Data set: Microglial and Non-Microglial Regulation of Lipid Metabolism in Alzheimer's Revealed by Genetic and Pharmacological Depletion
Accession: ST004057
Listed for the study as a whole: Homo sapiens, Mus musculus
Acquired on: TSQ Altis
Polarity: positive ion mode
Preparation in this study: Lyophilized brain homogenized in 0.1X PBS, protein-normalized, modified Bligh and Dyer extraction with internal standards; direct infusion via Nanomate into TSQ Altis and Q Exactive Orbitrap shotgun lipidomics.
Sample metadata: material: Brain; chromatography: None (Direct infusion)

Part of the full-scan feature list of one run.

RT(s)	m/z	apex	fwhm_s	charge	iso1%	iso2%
361	618.0	2.5e5	6	-	-	-
361	965.2	2.3e5	18	-	-	-
361	875.4	2.2e5	5	-	-	-
361	657.9	2.2e5	10	-	-	-
361	718.4	2.2e5	27	-	-	-
362	688.2	2.3e5	14	-	-	-
362	889.1	1.9e5	6	-	-	-
363	617.1	2.8e5	35	-	-	-
363	973.2	2.2e5	22	-	-	-
363	646.8	2.2e5	8	-	-	-
363	986.0	2.1e5	5	1	89	-
364	899.5	2.8e5	16	-	-	-
364	663.2	2.7e5	25	-	-	-
364	886.1	2.7e5	13	-	-	-
364	702.4	2.7e5	34	-	-	-
364	966.8	2.6e5	9	1	85	-
364	957.3	2.0e5	7	-	-	-
364	901.1	2.9e5	6	-	-	-
364	658.6	2.6e5	6	-	-	-
364	863.1	2.4e5	4	-	-	-
364	998.9	1.9e5	7	-	-	-
365	618.9	2.7e5	10	-	-	-
365	603.7	2.6e5	10	-	-	-
365	717.2	2.4e5	3	-	-	-
366	652.9	2.6e5	14	-	-	-
366	729.8	2.5e5	5	-	-	-
366	964.1	2.0e5	20	-	-	-
367	961.9	2.5e5	12	-	-	-
367	718.1	2.2e5	7	-	-	-
367	843.0	1.3e5	6	-	-	-
368	602.3	2.5e5	8	-	-	-
368	612.9	2.5e5	7	-	-	-
368	728.8	2.5e5	26	-	-	-
368	630.0	2.3e5	10	-	-	-
368	665.9	2.2e5	6	-	-	-
368	949.9	1.9e5	6	-	-	-
368	640.1	2.7e5	28	-	-	-
368	636.1	2.6e5	8	-	-	-
368	666.8	2.4e5	11	-	-	-
368	703.6	2.4e5	48	-	-	-
368	975.0	1.8e5	7	-	-	-
368	926.1	1.7e5	6	-	-	-
369	876.2	2.5e5	13	-	-	-
369	656.5	2.4e5	14	-	-	-
369	610.0	2.4e5	22	-	-	-
369	613.8	2.4e5	14	-	-	-
369	890.1	2.3e5	10	1	86	-
369	995.0	2.1e5	11	-	-	-
370	710.1	2.9e5	18	-	-	-
370	976.5	2.7e5	26	-	-	-
370	957.5	2.7e5	37	-	-	-
370	638.7	2.3e5	6	-	-	-
370	728.2	2.2e5	6	-	-	-
370	952.1	2.1e5	6	-	-	-
370	677.7	1.7e5	5	-	-	-
371	829.0	3.1e5	6	-	-	-
371	919.7	2.4e5	24	-	-	-
371	657.8	2.3e5	6	-	-	-
371	904.2	2.3e5	8	-	-	-
371	895.1	2.3e5	9	-	-	-
371	933.9	2.3e5	16	-	-	-
371	950.3	2.2e5	6	-	-	-
371	955.9	2.0e5	10	-	-	-
372	704.8	3.0e5	4	-	-	-
372	644.9	2.8e5	32	-	-	-
372	880.2	2.7e5	7	-	-	-
372	614.1	2.3e5	7	-	-	-
372	925.7	2.2e5	10	-	-	-
372	971.0	2.2e5	11	-	-	-
372	731.8	3.0e5	15	-	-	-
372	609.2	2.9e5	11	-	-	-
372	605.6	2.9e5	18	-	-	-
372	847.1	2.8e5	4	-	-	-
372	703.8	2.3e5	14	-	-	-
372	715.8	2.2e5	10	-	-	-
373	881.7	2.6e5	6	-	-	-
373	893.3	2.6e5	18	-	-	-
373	719.2	2.6e5	42	-	-	-
373	953.5	2.5e5	29	-	-	-
373	942.8	2.5e5	17	-	-	-
373	978.5	2.4e5	340	-	-	-
373	882.9	2.4e5	21	-	-	-
374	927.9	2.6e5	11	-	-	-
374	936.7	2.5e5	10	-	-	-
374	690.7	2.4e5	34	-	-	-
375	941.8	2.5e5	9	-	-	-
375	646.9	2.5e5	9	-	-	-
375	980.3	2.5e5	23	-	-	-
375	908.1	2.4e5	9	-	-	-
375	668.0	2.2e5	10	-	-	-
375	925.0	1.9e5	9	-	-	-
375	900.9	1.8e5	10	-	-	-
376	917.5	2.7e5	42	-	-	-
376	714.2	2.4e5	6	-	-	-
376	958.0	2.3e5	9	-	-	-
376	995.6	2.0e5	14	-	-	-
376	959.6	2.6e5	32	-	-	-
376	704.3	2.5e5	8	-	-	-
376	676.4	2.4e5	37	-	-	-
376	615.9	2.2e5	11	-	-	-
376	996.0	2.2e5	6	-	-	-
376	624.4	2.0e5	13	-	-	-
377	885.5	2.4e5	21	-	-	-
378	730.0	3.0e5	15	-	-	-
378	619.2	2.9e5	47	-	-	-
378	642.8	2.9e5	22	-	-	-
378	988.5	2.7e5	13	-	-	-
378	661.0	2.5e5	13	-	-	-
379	938.6	3.1e5	11	-	-	-
379	751.8	3.1e5	8	-	-	-
379	672.3	2.8e5	29	-	-	-
379	745.2	2.5e5	6	-	-	-
379	611.0	2.5e5	35	-	-	-
379	857.9	2.2e5	11	-	-	-
379	678.2	2.0e5	10	-	-	-
380	650.0	3.0e5	16	-	-	-
380	956.6	2.3e5	14	-	-	-
380	944.1	2.3e5	12	-	-	-
380	871.9	2.2e5	14	-	-	-
380	638.9	2.6e5	6	-	-	-
380	717.9	2.3e5	6	-	-	-
380	674.1	2.2e5	6	-	-	-
380	919.3	2.2e5	10	-	-	-
380	672.6	1.8e5	5	-	-	-
381	637.6	3.0e5	6	-	-	-
381	906.8	2.4e5	3	-	-	-
381	921.7	2.3e5	6	-	-	-
381	866.9	2.3e5	6	-	-	-
382	951.5	3.1e5	51	-	-	-
382	854.9	2.8e5	6	-	-	-
382	988.8	2.2e5	26	-	-	-
382	870.1	1.9e5	15	-	-	-
383	706.0	2.8e5	14	-	-	-
383	916.2	2.8e5	9	-	-	-
383	962.9	2.1e5	10	-	-	-
383	913.2	2.1e5	4	-	-	-
383	985.8	1.7e5	7	-	-	-
384	958.4	3.0e5	16	-	-	-
384	920.7	2.9e5	8	-	-	-
384	885.8	2.6e5	6	-	-	-
384	896.1	2.5e5	6	-	-	-
384	973.9	2.4e5	7	-	-	-
384	628.6	2.2e5	22	-	-	-
384	992.9	2.2e5	6	-	-	-
384	979.1	2.1e5	11	-	-	-
384	837.8	3.0e5	10	-	-	-
384	688.5	2.7e5	18	-	-	-
384	997.2	2.6e5	11	-	-	-
384	666.8	2.4e5	16	-	-	-
384	892.9	2.4e5	13	-	-	-
384	851.9	2.1e5	10	-	-	-
384	924.9	1.9e5	8	-	-	-
384	989.2	1.7e5	6	-	-	-
385	663.5	3.1e5	28	-	-	-
385	877.3	3.0e5	10	-	-	-
385	674.3	3.0e5	34	-	-	-
385	609.6	2.6e5	16	-	-	-
385	983.4	2.3e5	26	-	-	-
385	654.0	2.3e5	13	-	-	-
385	713.1	2.3e5	11	-	-	-
386	676.9	2.2e5	12	-	-	-
386	830.9	2.2e5	10	-	-	-
386	989.7	2.1e5	15	-	-	-
386	933.2	2.1e5	18	-	-	-
386	963.9	2.0e5	13	-	-	-
386	608.0	1.8e5	4	-	-	-
387	970.6	3.0e5	23	-	-	-
387	878.1	2.9e5	8	-	-	-
387	699.0	2.4e5	14	-	-	-
387	998.9	2.0e5	14	-	-	-
387	993.2	1.8e5	22	-	-	-
388	620.6	3.0e5	38	-	-	-
388	967.2	2.8e5	4	-	-	-
388	923.6	2.7e5	22	-	-	-
388	990.9	2.7e5	14	-	-	-
388	622.2	2.6e5	19	-	-	-
388	977.6	2.5e5	16	-	-	-
388	934.2	2.4e5	6	-	-	-
388	646.2	2.1e5	8	-	-	-
388	892.0	2.6e5	6	-	-	-
388	856.8	2.5e5	10	-	-	-
388	953.3	2.5e5	15	-	-	-
388	627.7	2.1e5	11	-	-	-
388	959.1	1.9e5	10	-	-	-
389	994.5	2.9e5	19	-	-	-
389	610.4	2.5e5	42	-	-	-
389	704.4	2.3e5	8	-	-	-
389	672.9	1.9e5	8	-	-	-
390	720.9	2.9e5	13	-	-	-
390	657.6	2.6e5	26	-	-	-
390	908.0	2.5e5	18	1	87	-
390	981.4	2.4e5	14	-	-	-
390	937.0	1.6e5	9	-	-	-
391	685.0	2.7e5	17	-	-	-
391	972.4	2.7e5	47	-	-	-
391	655.1	2.6e5	21	-	-	-
391	648.9	2.5e5	5	-	-	-
391	925.1	2.4e5	8	-	-	-
391	957.2	2.4e5	17	-	-	-
391	655.7	2.4e5	20	-	-	-
